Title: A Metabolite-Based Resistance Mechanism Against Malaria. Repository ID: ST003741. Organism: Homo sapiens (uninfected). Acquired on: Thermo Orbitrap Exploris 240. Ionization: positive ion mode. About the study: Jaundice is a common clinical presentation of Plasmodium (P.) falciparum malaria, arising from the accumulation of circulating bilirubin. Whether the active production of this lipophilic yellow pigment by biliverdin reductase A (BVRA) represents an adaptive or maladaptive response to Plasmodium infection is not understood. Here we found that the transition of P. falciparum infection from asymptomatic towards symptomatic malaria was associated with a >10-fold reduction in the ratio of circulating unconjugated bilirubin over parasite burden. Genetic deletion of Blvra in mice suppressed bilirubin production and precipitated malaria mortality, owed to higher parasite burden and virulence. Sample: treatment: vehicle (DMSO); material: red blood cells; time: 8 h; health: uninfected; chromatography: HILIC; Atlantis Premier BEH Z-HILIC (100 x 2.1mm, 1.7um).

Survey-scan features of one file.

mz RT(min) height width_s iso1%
118.086 1.84 1.7e5 24 -
118.122 1.84 1.0e5 8 -
358.207 1.84 6.0e4 14 -
146.154 1.84 4.8e4 8 -
80.024 1.86 3.9e5 9 -
207.076 1.86 7.2e4 4 -
281.295 1.86 4.7e4 35 -
211.076 1.86 4.6e4 13 -
184.985 1.87 2.7e5 12 -
229.058 1.87 5.0e4 4 -
73.076 1.87 4.4e4 47 -
80.024 1.89 3.3e5 4 -
184.096 1.89 1.5e5 12 -
377.134 1.89 1.0e5 9 22
266.113 1.89 9.5e4 8 -
332.217 1.89 5.4e4 6 -
244.075 1.90 7.6e4 6 -
228.116 1.90 4.9e4 7 -
83.060 1.92 2.4e5 5 -
722.118 1.92 5.7e4 38 -
111.091 1.93 2.4e5 53 -
280.154 1.93 5.6e4 9 -
795.249 1.95 5.6e4 10 -
230.095 1.96 1.8e5 6 11
314.180 1.96 1.3e5 11 18
159.047 1.96 6.0e4 10 -
512.195 1.96 5.9e4 12 -
791.242 1.98 5.8e4 10 61
258.170 2.00 2.3e5 7 14
194.117 2.00 1.8e5 5 -
266.138 2.01 2.0e5 9 -
198.123 2.03 4.7e4 8 -
195.122 2.04 4.2e5 44 -
160.108 2.04 1.1e5 7 -
322.143 2.04 9.1e4 10 -
97.076 2.06 1.5e5 26 -
116.107 2.06 1.3e5 9 -
267.145 2.06 8.0e4 13 -
245.157 2.06 4.5e4 10 -
185.983 2.07 2.4e5 41 -
388.316 2.07 4.3e4 75 -
184.985 2.09 2.7e5 19 -
353.047 2.09 1.0e5 8 23
380.255 2.09 6.7e4 19 -
697.210 2.09 6.1e4 38 -
194.117 2.10 1.9e5 6 -
375.321 2.10 9.3e4 37 -
244.154 2.12 3.3e5 10 -
692.185 2.13 3.7e5 6 45
135.103 2.13 6.4e4 9 -
77.017 2.13 5.4e4 6 -
100.112 2.18 1.8e5 32 -
274.139 2.18 1.3e5 10 -
393.338 2.18 6.4e4 38 -
298.186 2.21 6.3e4 18 -
270.154 2.23 6.2e4 13 -
246.097 2.24 7.5e4 9 -
275.110 2.24 6.3e4 13 -
253.128 2.24 6.0e4 11 -
120.065 2.26 1.8e5 9 -
616.209 2.26 1.2e5 15 -
194.117 2.27 2.1e5 11 -
172.133 2.29 2.1e5 4 -
61.048 2.29 1.8e5 68 -
136.062 2.29 1.5e5 15 -
348.107 2.29 9.1e4 10 20
347.123 2.30 2.9e5 11 20
152.070 2.30 2.2e5 18 9
118.122 2.32 3.3e5 6 -
281.105 2.32 3.2e5 11 15
242.175 2.32 6.4e4 17 -
377.145 2.35 6.6e4 10 -
184.985 2.37 2.5e5 6 -
194.117 2.38 2.1e5 14 -
83.060 2.41 2.5e5 5 -
192.159 2.43 9.0e4 17 -
208.133 2.46 2.1e5 14 -
274.139 2.46 9.6e4 12 -
174.149 2.46 4.3e4 21 -
182.103 2.47 4.0e5 4 -
83.060 2.47 3.0e5 4 -
268.104 2.47 5.3e4 19 -
200.085 2.49 3.9e5 10 11
75.100 2.49 1.0e5 22 -
99.091 2.49 6.7e4 14 -
130.159 2.51 2.7e5 33 -
118.086 2.51 2.4e5 47 -
181.009 2.51 6.5e4 7 -
196.983 2.51 5.2e4 12 -
83.060 2.54 3.2e5 8 -
76.039 2.54 3.0e5 7 -
133.043 2.54 5.9e4 13 -
377.164 2.54 4.9e4 11 -
90.091 2.55 9.8e4 120 -
194.117 2.57 1.8e5 16 -
311.040 2.57 1.3e5 16 13
374.301 2.57 7.3e4 106 -
365.978 2.57 6.9e4 17 -
162.129 2.58 1.3e5 12 -
287.100 2.58 7.2e4 13 -
